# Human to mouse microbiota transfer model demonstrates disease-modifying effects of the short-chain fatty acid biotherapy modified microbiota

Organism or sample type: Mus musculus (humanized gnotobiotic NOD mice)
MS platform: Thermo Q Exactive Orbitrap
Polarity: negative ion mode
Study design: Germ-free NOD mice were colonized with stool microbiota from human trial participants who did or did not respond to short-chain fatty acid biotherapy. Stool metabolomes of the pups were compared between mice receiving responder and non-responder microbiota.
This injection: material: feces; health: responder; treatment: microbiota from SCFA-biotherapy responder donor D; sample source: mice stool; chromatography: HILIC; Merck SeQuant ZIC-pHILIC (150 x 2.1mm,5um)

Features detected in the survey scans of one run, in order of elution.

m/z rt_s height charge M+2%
184.061 352 1.0e6 - -
276.088 352 2.6e5 - -
597.145 352 1.0e6 - -
315.167 352 2.9e5 - -
232.138 353 3.4e5 - -
315.099 353 3.2e5 - -
343.102 353 2.6e5 - -
252.060 354 4.0e5 - -
281.127 354 3.4e5 - -
298.571 355 3.7e5 - -
322.093 356 2.7e5 - -
243.124 357 1.3e6 - -
283.156 358 4.7e5 - -
224.056 358 2.9e5 - -
312.108 358 2.6e5 - -
340.103 358 2.6e5 - -
283.063 359 3.2e5 - -
219.124 361 2.9e5 - -
166.054 362 1.1e6 - -
307.083 362 2.6e5 - -
335.125 363 2.7e5 - -
244.129 363 2.6e5 - -
91.055 364 3.3e5 - -
313.092 367 2.6e5 - -
258.144 368 5.4e5 - -
212.056 368 2.6e5 - -
267.030 370 2.0e6 - -
112.985 370 1.3e6 - -
269.046 370 9.5e5 - -
189.077 370 4.5e5 - -
100.985 372 2.3e6 - -
255.055 372 3.1e5 - -
87.045 373 1.3e6 - -
144.045 373 7.2e5 - -
188.093 374 4.0e5 - -
271.071 375 2.7e5 - -
353.049 376 3.9e5 - -
176.038 377 2.8e5 - -
94.980 388 1.4e6 - -
144.975 388 1.1e6 - -
108.996 395 4.2e5 - -
94.980 395 1.4e6 - -
87.045 399 1.7e6 - -
94.980 403 1.4e6 - -
184.968 403 3.8e5 - -
304.068 405 2.6e5 2 -
565.283 407 7.0e5 - -
106.041 407 5.8e5 - -
166.957 407 3.2e5 - -
566.287 414 2.7e5 - -
87.045 418 1.9e6 - -
94.980 418 1.5e6 - -
188.939 420 4.2e5 - -
482.252 420 3.6e5 1 -
87.045 421 1.8e6 - -
155.108 422 3.6e5 - -
311.223 423 3.5e5 - -
109.040 426 7.1e5 - -
120.057 426 2.9e5 - -
147.067 426 2.9e5 - -
131.035 426 2.7e5 - -
159.067 426 2.6e5 - -
123.056 426 2.6e5 - -
122.967 427 4.3e5 - -
106.041 429 2.3e6 - -
94.980 431 1.5e6 - -
304.081 432 3.1e5 - -
150.989 434 2.9e5 - -
94.980 438 1.5e6 - -
135.971 438 9.7e5 - -
106.041 440 2.0e6 - -
187.109 440 2.9e5 - -
94.980 441 1.5e6 - -
283.264 441 1.4e6 - -
216.088 441 2.8e5 - -
304.117 443 1.8e6 - -
261.127 444 4.4e5 - -
173.045 446 3.3e5 - -
293.176 447 2.6e6 1 -
500.309 447 8.3e5 - -
143.108 447 6.7e5 - -
282.062 447 2.6e5 - -
592.320 447 2.5e5 - -
87.045 448 2.6e6 1 -
176.038 448 4.1e5 - -
230.159 448 3.5e5 - -
284.268 448 2.9e5 - -
157.051 448 2.7e5 - -
485.327 449 1.4e6 1 -
541.171 449 5.1e5 - -
299.056 449 4.8e5 - -
292.145 449 3.5e5 - -
525.176 449 3.4e5 - -
327.051 449 3.0e5 - -
281.129 450 2.0e6 - -
281.632 450 1.2e6 - -
203.129 450 9.2e5 - -
259.162 450 9.1e5 - -
589.303 450 7.7e5 - -
324.129 450 4.5e5 - -
